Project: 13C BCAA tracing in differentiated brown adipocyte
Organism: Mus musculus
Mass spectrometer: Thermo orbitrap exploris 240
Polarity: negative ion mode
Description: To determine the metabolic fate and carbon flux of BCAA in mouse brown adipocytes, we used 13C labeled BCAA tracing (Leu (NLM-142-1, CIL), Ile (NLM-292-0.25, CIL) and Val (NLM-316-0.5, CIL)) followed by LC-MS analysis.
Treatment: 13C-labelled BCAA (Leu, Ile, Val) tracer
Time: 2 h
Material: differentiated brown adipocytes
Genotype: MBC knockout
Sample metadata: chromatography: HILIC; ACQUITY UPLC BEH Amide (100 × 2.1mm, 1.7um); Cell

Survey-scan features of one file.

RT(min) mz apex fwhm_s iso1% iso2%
3.63 173.8291 6.6e4 7 - -
3.63 157.0619 6.3e4 6 - -
3.64 119.9470 7.9e5 8 - -
3.64 121.9441 2.5e5 8 - -
3.64 258.0555 1.9e5 9 - -
3.64 137.9867 1.2e5 5 - -
3.64 194.0571 1.2e5 24 - -
3.65 111.0201 7.4e5 26 6 -
3.65 129.0558 6.8e5 4 8 -
3.65 159.0299 2.7e5 4 - -
3.65 225.9267 1.2e5 14 - -
3.65 521.2613 8.9e4 5 - -
3.65 177.9056 8.3e4 7 - -
3.65 179.9026 6.3e4 6 - -
3.67 240.0362 8.4e5 7 8 -
3.67 436.2833 8.2e5 6 23 -
3.67 177.0405 3.2e5 8 - -
3.67 202.0740 2.1e5 8 - -
3.67 129.0194 2.0e5 7 - -
3.67 106.0411 1.5e5 36 - -
3.67 204.0757 1.2e5 5 - -
3.67 204.9245 7.9e4 12 - -
3.67 99.0088 6.8e4 43 - -
3.68 155.0018 6.4e5 26 - -
3.68 121.0692 3.0e5 5 15 -
3.68 582.3784 2.5e5 6 36 -
3.68 237.0617 2.1e5 7 - -
3.68 558.3342 1.0e5 10 - -
3.68 194.0493 8.1e4 3 - -
3.68 585.3528 7.9e4 5 36 -
3.70 385.1462 2.5e5 7 - -
3.70 392.0338 1.6e5 10 - -
3.70 109.0408 1.3e5 36 - -
3.70 382.1717 1.2e5 8 - -
3.70 157.1234 1.1e5 170 - -
3.70 356.1031 1.1e5 31 - -
3.70 160.0440 8.0e4 4 - -
3.71 580.3625 1.7e5 6 31 -
3.71 261.0552 7.1e4 12 30 -
3.71 422.2676 6.4e4 5 - -
3.72 74.0247 1.9e5 3 - -
3.72 275.1251 1.1e5 7 - -
3.72 162.9399 7.3e4 17 - -
3.72 243.1116 6.6e4 6 - -
3.74 350.0586 2.0e5 21 - -
3.75 228.0433 3.7e5 4 12 31
3.75 250.0254 3.4e5 4 - -
3.75 255.0624 3.3e5 4 - -
3.75 277.0444 2.7e5 4 - -
3.75 157.0367 2.6e5 5 - -
3.75 557.3213 2.0e5 9 22 -
3.75 530.3023 1.5e5 12 34 -
3.75 370.1141 1.1e5 4 - -
3.75 252.0224 9.2e4 4 - -
3.75 224.0332 6.4e4 6 - -
3.76 554.3468 8.9e5 6 26 -
3.78 181.0507 6.8e5 4 8 -
3.78 199.0379 1.1e5 6 - -
3.79 103.0401 2.1e5 6 - -
3.79 281.1712 2.0e5 3 - -
3.79 478.2941 1.5e5 7 - -
3.79 163.0513 1.4e5 5 - -
3.81 160.0422 6.2e4 40 - -
3.82 464.3148 1.4e5 3 19 -
3.82 201.0671 1.0e5 8 - -
3.82 261.1095 1.0e5 6 - -
3.83 462.2991 7.2e5 3 24 -
3.83 132.0295 2.1e5 8 - -
3.83 182.9887 1.0e5 119 - -
3.85 178.0510 3.0e5 3 - -
3.85 274.0701 2.8e5 11 - -
3.85 450.2991 1.4e5 3 - -
3.85 238.0934 7.0e4 8 - -
3.86 301.0891 2.9e5 8 10 -
3.86 71.0139 2.5e5 21 - -
3.86 346.0459 1.9e5 16 16 -
3.86 276.0672 9.9e4 8 - -
3.86 359.0776 7.8e4 26 - -
3.86 206.0207 6.7e4 18 - -
3.88 585.3526 2.3e5 3 30 -
3.88 558.3343 1.9e5 3 - -
3.88 284.0625 1.7e5 11 - -
3.88 521.2612 1.7e5 4 - -
3.88 499.2792 1.3e5 4 - -
3.88 602.3469 1.0e5 3 - -
3.88 494.2421 1.0e5 4 - -
3.88 350.0409 8.1e4 9 - -
3.88 518.2866 6.9e4 4 - -
3.89 115.0037 9.1e5 18 - -
3.89 583.3369 1.2e5 3 - -
3.89 556.3175 9.6e4 3 - -
3.89 434.2675 9.4e4 4 - -
3.89 193.1096 9.3e4 3 - -
3.89 255.0472 9.3e4 27 18 -
3.89 259.0401 7.4e4 12 - -
3.89 100.0212 6.8e4 45 - -
3.89 352.1299 6.5e4 3 - -
3.90 580.3625 7.2e5 4 31 -
3.90 568.3626 2.9e5 3 33 -
3.90 422.2676 2.3e5 3 - -
3.90 139.9846 1.2e5 3 - -
3.90 353.0583 8.5e4 8 - -
3.92 566.3468 1.3e5 3 - -
3.92 179.0381 1.0e5 27 - -
3.93 557.3211 5.8e5 4 25 -
3.93 176.0387 3.3e5 5 - -
3.93 412.1571 1.2e5 7 20 -
3.94 286.0505 3.4e5 4 14 -
3.94 167.8367 2.3e5 11 - -
3.94 283.0508 2.1e5 13 14 -
3.94 202.0738 2.0e5 8 - -
3.94 319.0276 2.0e5 3 - -
3.94 202.0851 1.8e5 21 - -
3.94 474.0760 1.8e5 10 - -
3.94 257.0435 1.5e5 10 - -
3.94 171.8320 1.2e5 3 - -
3.94 385.1380 1.1e5 7 - -
3.94 326.0400 9.7e4 6 - -
3.94 225.0517 9.6e4 18 - -
3.94 166.0146 9.5e4 46 - -
3.94 227.0674 8.8e4 7 - -
3.94 321.0246 8.0e4 4 - -
3.94 245.1032 7.1e4 3 - -
3.94 805.4882 6.9e4 7 - -
3.94 615.2799 6.5e4 3 - -
3.96 342.1303 1.7e5 6 15 -
3.96 555.3056 1.5e5 3 - -
3.96 500.2784 1.4e5 4 29 -
3.96 528.2866 1.1e5 4 - -
3.97 480.3097 6.8e5 4 23 -
3.97 540.3311 5.1e5 4 25 -
3.97 543.3055 1.2e5 3 - -
3.97 177.9993 7.0e4 14 - -
3.99 478.2940 7.3e5 4 23 -
3.99 122.0726 2.3e5 6 - -
3.99 190.0544 1.8e5 3 - -
3.99 117.0558 1.5e5 5 - -
3.99 540.3673 1.1e5 3 - -
4.00 466.2940 3.6e5 4 23 -
4.01 464.2784 1.4e5 4 - -
4.01 526.3154 1.1e5 4 - -
4.01 180.0336 7.9e4 4 - -
4.03 101.0244 9.1e5 17 11 20
4.03 133.0507 1.4e5 5 - -
4.03 537.2562 1.1e5 4 - -
4.03 464.3148 8.5e4 3 - -
4.03 215.0328 7.2e4 10 - -
4.04 485.0920 2.6e5 5 17 7
4.04 202.0850 1.3e5 13 - -
4.04 535.2405 9.8e4 3 - -
4.04 191.0497 6.7e4 11 - -
4.06 111.0201 4.3e5 80 - -
4.06 224.0677 3.0e5 8 8 -
4.06 104.0345 1.2e5 4 - -
4.06 438.2627 9.4e4 3 - -
4.06 321.0513 7.2e4 3 - -
4.07 438.2990 3.0e5 3 23 -
4.08 197.0430 7.7e5 13 - -
4.08 170.0239 2.9e5 9 6 30
4.08 182.9301 1.8e5 20 13 42
4.08 94.9251 1.8e5 4 - -
4.10 325.0892 4.6e5 8 11 -
4.10 225.9267 1.6e5 34 - -
4.10 223.0824 1.5e5 7 - -
4.10 298.0701 1.2e5 7 15 35
4.11 206.9745 6.5e4 34 - -
4.14 214.0219 2.0e5 4 - -
4.15 101.0244 8.0e5 3 - -
4.15 80.9652 6.5e5 4 - -
4.15 258.0555 1.4e5 8 - -
4.15 321.0513 1.0e5 7 - -
4.17 110.9758 7.9e5 4 - -
4.17 195.9534 2.5e5 4 - -
4.17 202.0812 2.4e5 3 - -
4.17 165.9427 2.3e5 4 - -
4.17 226.0834 1.7e5 5 - -
4.17 286.1046 8.5e4 5 - -
4.17 144.0303 8.4e4 5 - -
4.17 190.8594 8.1e4 35 - -
4.17 243.8994 6.4e4 29 - -
4.18 179.0381 1.0e5 8 - -
4.20 101.0244 7.6e5 13 - -
4.20 172.9579 1.6e5 42 - -
4.21 210.0174 7.9e4 14 - -
4.23 186.1136 2.0e5 4 - -
4.24 119.9470 3.3e5 17 - -
4.25 272.0349 8.7e4 7 - -
4.27 155.0018 5.6e5 38 - -
4.28 285.1193 1.2e5 6 - -
4.28 179.0381 1.1e5 11 - -
4.28 261.0748 8.6e4 6 - -
4.28 288.0939 8.0e4 5 - -
4.28 225.0981 7.9e4 6 - -
4.30 267.0736 6.0e5 5 11 -
4.30 132.0295 1.5e5 13 - -
4.30 330.0695 1.0e5 6 - -
4.30 303.0504 8.8e4 5 - -
4.31 163.0612 9.6e4 6 - -
4.31 176.9811 7.7e4 29 15 38
4.32 201.0256 5.7e5 37 6 -
